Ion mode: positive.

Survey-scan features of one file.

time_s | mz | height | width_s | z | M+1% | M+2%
326 | 256.954 | 4.1e3 | 13 | - | - | -
327 | 282.907 | 4.0e3 | 5 | - | - | -
327 | 325.137 | 8.1e3 | 3 | 1 | 17 | -
327 | 230.119 | 5.9e3 | 2 | 2 | 44 | -
327 | 521.217 | 5.8e3 | 3 | 1 | 30 | -
327 | 459.634 | 4.3e3 | 2 | - | - | -
327 | 159.076 | 9.2e3 | 3 | - | - | -
327 | 307.128 | 8.2e3 | 3 | 1 | 18 | -
327 | 482.318 | 5.7e3 | 2 | - | - | -
328 | 387.327 | 4.9e3 | 3 | 1 | 29 | -
328 | 288.197 | 1.2e4 | 3 | 1 | 16 | -
328 | 301.130 | 7.1e3 | 2 | - | - | -
328 | 125.083 | 3.9e3 | 12 | - | - | -
328 | 370.293 | 5.9e3 | 2 | - | - | -
329 | 395.324 | 3.7e3 | 3 | - | - | -
329 | 337.232 | 5.7e3 | 3 | - | - | -
329 | 255.942 | 1.2e4 | 3 | - | - | -
329 | 293.209 | 7.3e3 | 4 | - | - | -
330 | 457.230 | 1.1e4 | 3 | 1 | 25 | -
331 | 362.886 | 2.5e4 | 1 | - | - | -
331 | 241.978 | 2.2e4 | 2 | - | - | -
331 | 88.951 | 2.2e4 | 1 | - | - | -
331 | 188.916 | 1.5e4 | 2 | - | - | -
331 | 318.875 | 1.3e4 | 2 | - | - | -
331 | 231.907 | 9.3e3 | 47 | - | - | -
331 | 77.036 | 5.6e3 | 2 | - | - | -
331 | 302.929 | 3.6e3 | 31 | - | - | -
331 | 255.945 | 1.4e4 | 5 | - | - | -
331 | 539.210 | 1.2e4 | 3 | - | - | -
331 | 272.933 | 9.6e3 | 21 | - | - | -
331 | 126.993 | 5.7e3 | 3 | - | - | -
331 | 282.903 | 4.4e3 | 7 | - | - | -
331 | 318.300 | 1.8e4 | 3 | 1 | 20 | -
331 | 258.278 | 5.7e3 | 3 | - | - | -
332 | 531.265 | 6.0e3 | 3 | 1 | 28 | -
332 | 167.546 | 4.3e3 | 3 | - | - | -
332 | 459.378 | 7.7e3 | 3 | 1 | 30 | -
332 | 225.911 | 4.5e3 | 5 | - | - | -
333 | 151.034 | 6.5e3 | 127 | - | - | -
333 | 126.989 | 5.9e3 | 3 | - | - | -
333 | 627.534 | 5.0e3 | 19 | 1 | 48 | -
333 | 229.139 | 3.8e3 | 4 | - | - | -
333 | 144.981 | 6.2e3 | 8 | - | - | -
333 | 218.151 | 5.4e3 | 5 | - | - | -
333 | 167.551 | 5.1e3 | 3 | - | - | -
334 | 761.585 | 4.1e3 | 15 | 1 | 26 | -
334 | 288.200 | 1.3e4 | 3 | - | - | -
334 | 603.535 | 4.0e3 | 28 | 1 | 38 | -
334 | 288.197 | 1.3e4 | 3 | - | - | -
334 | 605.548 | 4.4e3 | 45 | - | - | -
335 | 455.384 | 1.1e4 | 3 | 1 | 30 | -
335 | 167.547 | 4.3e3 | 2 | - | - | -
335 | 255.942 | 1.2e4 | 3 | - | - | -
335 | 761.590 | 3.8e3 | 6 | - | - | -
336 | 239.966 | 9.2e3 | 9 | - | - | -
336 | 605.554 | 4.3e3 | 2 | - | - | -
336 | 229.142 | 4.0e3 | 9 | - | - | -
336 | 219.896 | 3.7e3 | 7 | - | - | -
337 | 382.316 | 1.5e4 | 3 | 1 | 24 | -
337 | 175.132 | 8.0e3 | 3 | - | - | -
337 | 167.551 | 4.1e3 | 3 | - | - | -
337 | 104.106 | 9.6e3 | 6 | - | - | -
337 | 253.633 | 7.8e3 | 2 | 2 | 29 | -
337 | 149.059 | 4.6e3 | 3 | - | - | -
338 | 338.105 | 2.3e4 | 4 | - | - | -
338 | 282.907 | 4.3e3 | 5 | - | - | -
338 | 321.132 | 4.2e3 | 3 | - | - | -
338 | 255.942 | 1.2e4 | 14 | - | - | -
338 | 256.958 | 3.7e3 | 2 | - | - | -
338 | 237.002 | 5.6e3 | 4 | - | - | -
338 | 319.155 | 4.2e3 | 3 | - | - | -
340 | 350.254 | 4.7e3 | 7 | 1 | 32 | -
340 | 290.945 | 3.7e3 | 36 | - | - | -
340 | 518.323 | 1.3e4 | 3 | 1 | 32 | -
340 | 272.933 | 9.2e3 | 40 | - | - | -
340 | 282.903 | 4.4e3 | 13 | - | - | -
340 | 228.267 | 1.3e4 | 3 | 1 | 19 | -
340 | 278.641 | 5.3e3 | 2 | - | - | -
341 | 125.086 | 4.6e3 | 10 | - | - | -
341 | 218.148 | 4.9e3 | 2 | - | - | -
341 | 399.771 | 3.9e3 | 16 | - | - | -
341 | 266.641 | 3.6e3 | 3 | - | - | -
341 | 325.199 | 4.3e3 | 4 | - | - | -
341 | 126.991 | 5.7e3 | 10 | - | - | -
342 | 61.008 | 8.5e3 | 126 | - | - | -
342 | 81.520 | 2.3e4 | 177 | - | - | -
342 | 300.288 | 1.5e4 | 3 | 1 | 21 | 6
342 | 322.270 | 7.6e3 | 3 | 1 | 21 | -
342 | 218.151 | 5.2e3 | 14 | - | - | -
343 | 168.023 | 4.3e3 | 39 | - | - | -
343 | 217.104 | 4.2e3 | 10 | - | - | -
344 | 149.058 | 5.6e3 | 2 | - | - | -
344 | 229.139 | 3.7e3 | 3 | - | - | -
344 | 255.945 | 1.3e4 | 3 | - | - | -
344 | 232.927 | 7.5e3 | 11 | - | - | -
345 | 416.339 | 4.4e3 | 3 | - | - | -
346 | 374.318 | 1.5e4 | 3 | 1 | 22 | -
346 | 396.296 | 4.3e3 | 3 | - | - | -
346 | 242.282 | 6.6e3 | 2 | - | - | -
346 | 786.593 | 5.7e3 | 3 | - | - | -
346 | 452.275 | 1.4e4 | 3 | 1 | 24 | -
347 | 761.585 | 4.2e3 | 17 | - | - | -
347 | 603.533 | 3.8e3 | 25 | 1 | 47 | -
347 | 126.989 | 5.7e3 | 14 | - | - | -
347 | 399.773 | 3.9e3 | 5 | - | - | -
348 | 372.310 | 2.1e4 | 3 | 1 | 23 | -
348 | 516.305 | 9.2e3 | 9 | 1 | 26 | -
348 | 308.613 | 3.8e3 | 8 | - | - | -
348 | 258.278 | 1.1e4 | 3 | 1 | 17 | -
348 | 578.276 | 6.1e3 | 10 | 1 | 35 | -
348 | 304.299 | 1.5e4 | 3 | 1 | 21 | -
348 | 267.139 | 7.5e3 | 2 | - | - | -
349 | 229.139 | 4.4e3 | 8 | - | - | -
349 | 256.954 | 4.0e3 | 18 | - | - | -
349 | 282.907 | 4.1e3 | 2 | - | - | -
350 | 255.193 | 1.7e4 | 3 | - | - | -
350 | 482.326 | 4.8e3 | 3 | - | - | -
350 | 217.107 | 3.9e3 | 1 | - | - | -
350 | 256.299 | 6.1e3 | 3 | - | - | -
350 | 167.549 | 5.2e3 | 72 | - | - | -
350 | 126.993 | 5.4e3 | 3 | - | - | -
350 | 322.293 | 3.7e3 | 4 | - | - | -
351 | 277.236 | 4.6e3 | 3 | - | - | -
351 | 343.245 | 2.2e4 | 3 | 1 | 18 | -
351 | 511.157 | 1.6e4 | 3 | 1 | 27 | 7
351 | 321.261 | 1.1e4 | 3 | - | - | -
351 | 284.295 | 1.1e4 | 3 | - | - | -
351 | 527.132 | 1.0e4 | 4 | - | - | -
351 | 325.196 | 8.5e3 | 3 | 1 | 16 | -
352 | 415.353 | 1.2e4 | 3 | 1 | 30 | -
353 | 478.291 | 1.2e4 | 4 | 1 | 24 | -
353 | 337.275 | 6.5e3 | 3 | - | - | -
353 | 337.103 | 6.5e3 | 17 | - | - | -
353 | 236.999 | 5.7e3 | 17 | - | - | -
354 | 361.275 | 3.9e3 | 5 | - | - | -
354 | 502.292 | 1.1e4 | 3 | 1 | 25 | -
354 | 604.293 | 6.0e3 | 3 | 1 | 35 | -
354 | 542.320 | 1.0e4 | 3 | 1 | 31 | -
354 | 321.623 | 4.2e3 | 3 | - | - | -
354 | 496.328 | 3.8e3 | 8 | - | - | -
355 | 442.352 | 4.1e3 | 3 | 1 | 25 | -
355 | 544.338 | 1.6e4 | 3 | 1 | 27 | -
355 | 291.192 | 8.8e3 | 4 | - | - | -
355 | 291.650 | 6.0e3 | 3 | 2 | 35 | -
356 | 291.196 | 8.6e3 | 2 | - | - | -
356 | 440.276 | 4.1e3 | 3 | - | - | -
356 | 282.907 | 4.0e3 | 6 | - | - | -
356 | 255.942 | 1.1e4 | 11 | - | - | -
356 | 399.766 | 3.6e3 | 3 | 1 | 20 | -
356 | 165.047 | 5.7e3 | 22 | - | - | -
356 | 125.086 | 5.1e3 | 4 | - | - | -
357 | 282.903 | 4.4e3 | 16 | - | - | -
357 | 399.772 | 4.4e3 | 4 | - | - | -
357 | 260.641 | 1.0e4 | 3 | - | - | -
358 | 398.325 | 1.5e4 | 3 | 1 | 20 | -
358 | 149.081 | 3.5e3 | 13 | - | - | -
358 | 526.294 | 1.4e4 | 3 | 1 | 27 | 9
358 | 504.302 | 4.8e3 | 5 | 1 | 24 | -
358 | 229.139 | 4.3e3 | 3 | - | - | -
358 | 255.945 | 1.2e4 | 3 | - | - | -
358 | 73.531 | 5.1e3 | 125 | - | - | -
359 | 303.647 | 1.1e4 | 3 | 2 | 31 | -
359 | 125.083 | 4.5e3 | 3 | - | - | -
359 | 314.305 | 1.2e4 | 3 | 1 | 20 | -
359 | 457.399 | 1.0e4 | 3 | 1 | 29 | -
359 | 236.999 | 5.1e3 | 4 | - | - | -
360 | 473.198 | 2.2e4 | 3 | - | - | -
360 | 500.272 | 1.6e4 | 3 | - | - | -
360 | 258.623 | 1.6e4 | 2 | 2 | 28 | -
360 | 516.238 | 1.2e4 | 3 | 1 | 22 | -
360 | 460.281 | 9.3e3 | 2 | 1 | 27 | -
360 | 524.274 | 5.3e3 | 3 | - | - | -
360 | 540.240 | 4.2e3 | 2 | - | - | -
360 | 478.518 | 4.1e3 | 2 | - | - | -
360 | 337.273 | 9.6e3 | 4 | 1 | 25 | -
360 | 455.183 | 6.5e3 | 4 | - | - | -
360 | 497.202 | 5.9e3 | 4 | 1 | 20 | -
360 | 590.320 | 4.3e3 | 2 | 1 | 26 | -
360 | 518.291 | 5.1e3 | 2 | 2 | 58 | -
361 | 318.874 | 1.2e4 | 3 | - | - | -
361 | 188.916 | 1.2e4 | 1 | - | - | -
361 | 316.049 | 8.7e3 | 2 | - | - | -
361 | 319.194 | 8.4e3 | 3 | - | - | -
361 | 273.952 | 7.0e3 | 2 | - | - | -
361 | 361.867 | 4.1e3 | 2 | - | - | -
361 | 212.072 | 3.9e3 | 1 | - | - | -
361 | 343.196 | 3.7e3 | 3 | - | - | -
361 | 271.656 | 2.4e4 | 4 | 1 | 24 | -
361 | 621.282 | 1.8e4 | 3 | 1 | 27 | 6
361 | 483.249 | 1.1e4 | 3 | - | - | -
361 | 627.294 | 8.0e3 | 2 | - | - | -
361 | 628.294 | 6.9e3 | 3 | 1 | 30 | -
361 | 567.323 | 5.5e3 | 2 | - | - | -
361 | 542.560 | 3.6e3 | 2 | - | - | -
361 | 520.753 | 2.5e4 | 2 | 1 | 13 | -
361 | 321.626 | 2.5e4 | 3 | 2 | 40 | -
361 | 539.314 | 1.7e4 | 2 | 2 | 51 | -
361 | 279.818 | 1.4e4 | 2 | - | - | -
361 | 520.869 | 1.2e4 | 2 | - | - | -
361 | 558.293 | 1.1e4 | 3 | 1 | 30 | -
361 | 292.148 | 1.0e4 | 3 | - | - | -
361 | 330.123 | 1.0e4 | 2 | 2 | 52 | -
361 | 313.636 | 9.6e3 | 3 | 1 | 28 | -
361 | 588.313 | 6.8e3 | 3 | 1 | 44 | -
361 | 177.954 | 5.7e3 | 12 | - | - | -
361 | 327.078 | 5.4e3 | 3 | 1 | 21 | -
361 | 240.099 | 4.6e3 | 4 | - | - | -
361 | 551.314 | 4.5e3 | 2 | 2 | 73 | -
361 | 314.134 | 4.3e3 | 4 | 2 | 62 | -
361 | 643.280 | 3.7e3 | 4 | - | - | -
363 | 436.282 | 2.4e4 | 4 | 1 | 22 | -
363 | 125.086 | 5.5e3 | 3 | - | - | -
364 | 330.337 | 9.5e3 | 3 | 1 | 24 | -
364 | 236.999 | 5.4e3 | 6 | - | - | -
364 | 229.140 | 4.6e3 | 14 | - | - | -
364 | 282.907 | 4.4e3 | 4 | - | - | -
365 | 237.002 | 5.0e3 | 3 | - | - | -
365 | 386.327 | 3.6e3 | 3 | - | - | -
365 | 448.340 | 1.1e4 | 3 | 1 | 27 | -
365 | 256.954 | 3.9e3 | 8 | - | - | -
365 | 126.990 | 5.3e3 | 19 | - | - | -
366 | 605.548 | 5.4e3 | 41 | - | - | -
366 | 788.616 | 3.8e3 | 10 | - | - | -
366 | 165.044 | 5.0e3 | 3 | - | - | -
366 | 147.038 | 4.8e3 | 4 | - | - | -
366 | 255.942 | 1.1e4 | 2 | - | - | -
366 | 218.151 | 4.6e3 | 14 | - | - | -
367 | 235.169 | 1.2e4 | 3 | - | - | -
367 | 125.087 | 5.1e3 | 3 | - | - | -
367 | 376.331 | 4.7e3 | 3 | 1 | 27 | -
367 | 101.949 | 4.7e3 | 14 | - | - | -
367 | 125.083 | 4.8e3 | 7 | - | - | -
368 | 508.339 | 1.4e4 | 3 | 1 | 27 | -
368 | 147.034 | 5.1e3 | 15 | - | - | -
368 | 528.313 | 4.2e3 | 4 | - | - | -
368 | 528.303 | 3.9e3 | 3 | - | - | -
368 | 286.310 | 3.9e3 | 3 | - | - | -
368 | 246.623 | 1.2e4 | 3 | 2 | 28 | -
368 | 761.585 | 4.5e3 | 10 | - | - | -
369 | 476.274 | 1.0e4 | 3 | - | - | -
369 | 492.239 | 7.0e3 | 3 | 1 | 22 | -
369 | 449.196 | 6.6e3 | 3 | 1 | 20 | -
369 | 69.994 | 3.5e3 | 22 | - | - | -
369 | 340.320 | 1.3e4 | 3 | 1 | 24 | -
369 | 570.359 | 5.5e3 | 3 | 1 | 33 | -
370 | 457.203 | 8.0e3 | 3 | 1 | 21 | -
370 | 250.627 | 5.6e3 | 4 | - | - | -
370 | 484.277 | 5.4e3 | 3 | - | - | -
370 | 500.247 | 3.6e3 | 3 | - | - | -
370 | 301.635 | 8.7e3 | 3 | 2 | 40 | -
370 | 301.074 | 4.4e3 | 48 | - | - | -
370 | 335.189 | 4.3e3 | 4 | - | - | -
370 | 309.623 | 2.3e4 | 3 | 2 | 31 | -
370 | 597.281 | 1.4e4 | 3 | - | - | -
370 | 478.324 | 1.2e4 | 4 | - | - | -
370 | 496.742 | 1.2e4 | 2 | - | - | -
370 | 515.315 | 1.1e4 | 3 | 2 | 54 | -
370 | 534.294 | 1.1e4 | 3 | 1 | 22 | -
370 | 336.220 | 9.9e3 | 3 | - | - | -
370 | 459.248 | 6.6e3 | 3 | - | - | -
370 | 564.312 | 6.2e3 | 3 | 1 | 50 | -
370 | 295.193 | 5.1e3 | 4 | 1 | 20 | -
370 | 259.658 | 4.2e3 | 3 | - | - | -
370 | 318.119 | 4.0e3 | 4 | - | - | -
370 | 518.555 | 3.8e3 | 2 | - | - | -
370 | 317.178 | 3.5e3 | 4 | - | - | -
370 | 268.656 | 1.3e4 | 2 | 2 | 25 | -
370 | 603.294 | 7.5e3 | 3 | 1 | 41 | -
370 | 598.276 | 4.4e3 | 2 | - | - | -
370 | 277.154 | 3.8e3 | 3 | - | - | -
371 | 318.620 | 4.2e3 | 3 | - | - | -
372 | 225.911 | 5.4e3 | 38 | - | - | -
372 | 332.333 | 4.6e3 | 3 | - | - | -
373 | 237.002 | 4.7e3 | 9 | - | - | -
373 | 184.985 | 4.5e3 | 50 | - | - | -
373 | 788.607 | 3.8e3 | 8 | - | - | -
373 | 184.002 | 1.1e4 | 4 | - | - | -
373 | 255.942 | 1.0e4 | 8 | - | - | -
373 | 399.773 | 4.5e3 | 8 | - | - | -
374 | 303.232 | 8.5e3 | 4 | 1 | 20 | -
374 | 239.966 | 8.6e3 | 13 | - | - | -
374 | 229.139 | 4.4e3 | 5 | - | - | -
375 | 796.535 | 1.2e4 | 3 | 1 | 41 | -
375 | 504.305 | 4.9e3 | 3 | 1 | 34 | -
375 | 292.653 | 7.2e3 | 3 | - | - | -
375 | 576.415 | 4.8e3 | 4 | - | - | -
375 | 217.104 | 4.8e3 | 13 | - | - | -
375 | 390.334 | 3.8e3 | 3 | - | - | -
375 | 757.469 | 1.4e4 | 3 | - | - | -
375 | 600.350 | 6.6e3 | 3 | 1 | 30 | -
375 | 149.082 | 3.9e3 | 19 | - | - | -
376 | 560.222 | 4.8e3 | 3 | - | - | -
376 | 291.252 | 2.2e4 | 3 | 1 | 16 | -
376 | 336.309 | 2.1e4 | 3 | - | - | -
376 | 151.095 | 7.3e3 | 2 | - | - | -
376 | 555.235 | 6.9e3 | 2 | - | - | -
376 | 288.597 | 6.0e3 | 3 | - | - | -
376 | 329.207 | 5.1e3 | 3 | - | - | -
376 | 467.205 | 5.1e3 | 1 | - | - | -
376 | 274.602 | 4.6e3 | 2 | - | - | -
376 | 316.230 | 4.4e3 | 4 | - | - | -
376 | 375.203 | 4.1e3 | 6 | - | - | -
376 | 247.125 | 2.4e4 | 3 | - | - | -
376 | 255.628 | 2.0e4 | 3 | 2 | 24 | -
376 | 473.269 | 1.8e4 | 3 | 2 | 44 | -
376 | 490.224 | 1.3e4 | 4 | 1 | 24 | -
376 | 538.247 | 1.3e4 | 2 | 1 | 31 | -
376 | 380.335 | 7.8e3 | 3 | 1 | 26 | -
376 | 288.600 | 7.0e3 | 3 | - | - | -
376 | 568.338 | 6.6e3 | 3 | 1 | 28 | -
376 | 247.637 | 6.2e3 | 2 | - | - | -
376 | 510.214 | 5.9e3 | 2 | - | - | -
376 | 736.514 | 3.6e3 | 3 | - | - | -
376 | 561.145 | 3.6e3 | 3 | - | - | -
376 | 622.197 | 3.5e3 | 2 | 1 | 55 | -
377 | 335.278 | 2.3e4 | 3 | - | - | -
377 | 247.128 | 2.2e4 | 2 | - | - | -
377 | 473.264 | 2.0e4 | 3 | 2 | 40 | -
377 | 454.679 | 1.7e4 | 2 | - | - | -
377 | 433.230 | 9.4e3 | 4 | 1 | 21 | -
377 | 472.211 | 8.2e3 | 3 | - | - | -
377 | 691.465 | 5.0e3 | 3 | - | - | -
377 | 431.184 | 4.6e3 | 4 | - | - | -
377 | 307.262 | 4.6e3 | 3 | - | - | -
377 | 256.128 | 4.2e3 | 3 | - | - | -
377 | 454.788 | 4.1e3 | 2 | - | - | -
377 | 474.251 | 3.9e3 | 3 | - | - | -
377 | 393.238 | 3.6e3 | 2 | - | - | -
377 | 603.297 | 2.5e4 | 5 | 1 | 24 | -
377 | 282.277 | 8.8e3 | 4 | - | - | -
377 | 945.516 | 7.7e3 | 3 | 1 | 46 | -
377 | 692.491 | 5.1e3 | 5 | 1 | 36 | -
377 | 513.262 | 1.9e4 | 3 | 2 | 40 | -
377 | 505.277 | 7.6e3 | 3 | 2 | 60 | -
377 | 343.194 | 4.3e3 | 4 | - | - | -
377 | 664.725 | 4.1e3 | 2 | - | - | -
378 | 486.298 | 1.5e4 | 2 | 2 | 70 | -
378 | 502.346 | 9.5e3 | 2 | - | - | -
378 | 647.435 | 9.1e3 | 5 | - | - | -
378 | 993.119 | 5.2e3 | 2 | - | - | -
378 | 474.745 | 5.0e3 | 2 | - | - | -
378 | 792.423 | 4.9e3 | 2 | 2 | 74 | -
378 | 463.762 | 4.8e3 | 4 | 2 | 49 | -
378 | 375.195 | 3.9e3 | 3 | - | - | -
378 | 177.956 | 1.7e4 | 4 | - | - | -
378 | 482.738 | 1.2e4 | 4 | 2 | 40 | -
378 | 752.945 | 8.2e3 | 3 | 1 | 40 | -
378 | 444.371 | 7.8e3 | 2 | 1 | 29 | -
378 | 503.280 | 7.5e3 | 3 | - | - | -
378 | 595.257 | 5.6e3 | 2 | - | - | -
378 | 971.585 | 4.7e3 | 2 | 1 | 71 | -
378 | 540.308 | 3.7e3 | 4 | - | - | -
378 | 681.234 | 3.6e3 | 5 | - | - | -
378 | 319.607 | 3.5e3 | 5 | - | - | -
378 | 498.137 | 2.0e4 | 2 | - | - | -
378 | 289.177 | 1.8e4 | 3 | 2 | 40 | -
378 | 754.988 | 1.7e4 | 3 | 2 | 88 | -
378 | 500.846 | 1.5e4 | 2 | - | - | -
378 | 258.643 | 1.4e4 | 3 | - | - | -
378 | 598.278 | 1.4e4 | 4 | - | - | -
378 | 374.188 | 1.2e4 | 4 | 2 | 37 | -
378 | 805.466 | 1.2e4 | 3 | 2 | 78 | -
378 | 517.311 | 8.6e3 | 3 | - | - | -
378 | 342.334 | 8.2e3 | 4 | 1 | 22 | -
378 | 566.297 | 8.2e3 | 3 | - | - | -
378 | 444.366 | 7.6e3 | 3 | 1 | 30 | -
378 | 268.318 | 7.1e3 | 3 | - | - | -
378 | 148.532 | 6.4e3 | 4 | - | - | -
378 | 997.676 | 5.4e3 | 3 | 1 | 49 | -
378 | 685.392 | 5.3e3 | 4 | 1 | 40 | -
378 | 296.055 | 5.3e3 | 4 | - | - | -
378 | 485.781 | 5.3e3 | 2 | - | - | -
378 | 270.141 | 4.6e3 | 4 | - | - | -
378 | 783.962 | 4.3e3 | 3 | - | - | -
378 | 926.512 | 4.1e3 | 3 | 1 | 53 | -
378 | 730.412 | 3.8e3 | 3 | - | - | -
378 | 784.960 | 3.8e3 | 3 | - | - | -
378 | 499.578 | 3.7e3 | 2 | - | - | -
378 | 362.518 | 3.6e3 | 3 | - | - | -
379 | 267.943 | 2.5e4 | 3 | - | - | -
379 | 259.658 | 2.4e4 | 4 | 2 | 42 | -
379 | 564.314 | 2.4e4 | 4 | 1 | 36 | -
379 | 524.297 | 2.3e4 | 3 | 2 | 41 | -
379 | 301.637 | 2.2e4 | 5 | 2 | 41 | -
379 | 269.643 | 2.0e4 | 4 | - | - | -
379 | 515.547 | 1.8e4 | 2 | - | - | -
379 | 797.473 | 1.6e4 | 2 | 2 | 88 | -
379 | 557.799 | 1.5e4 | 3 | 2 | 52 | -
379 | 500.686 | 1.4e4 | 2 | - | - | -
379 | 502.106 | 1.3e4 | 2 | - | - | -
379 | 534.788 | 1.2e4 | 3 | 1 | 26 | 17
379 | 318.118 | 1.1e4 | 5 | - | - | -
379 | 351.200 | 1.1e4 | 3 | 3 | 67 | -
379 | 525.300 | 1.1e4 | 3 | 2 | 37 | -
379 | 602.272 | 1.1e4 | 4 | - | - | -
379 | 318.616 | 1.1e4 | 4 | 2 | 38 | -
379 | 767.479 | 8.7e3 | 3 | - | - | -
379 | 522.795 | 8.0e3 | 3 | 1 | 34 | -
379 | 788.983 | 7.8e3 | 3 | 2 | 94 | -
379 | 543.273 | 7.3e3 | 3 | 2 | 51 | -
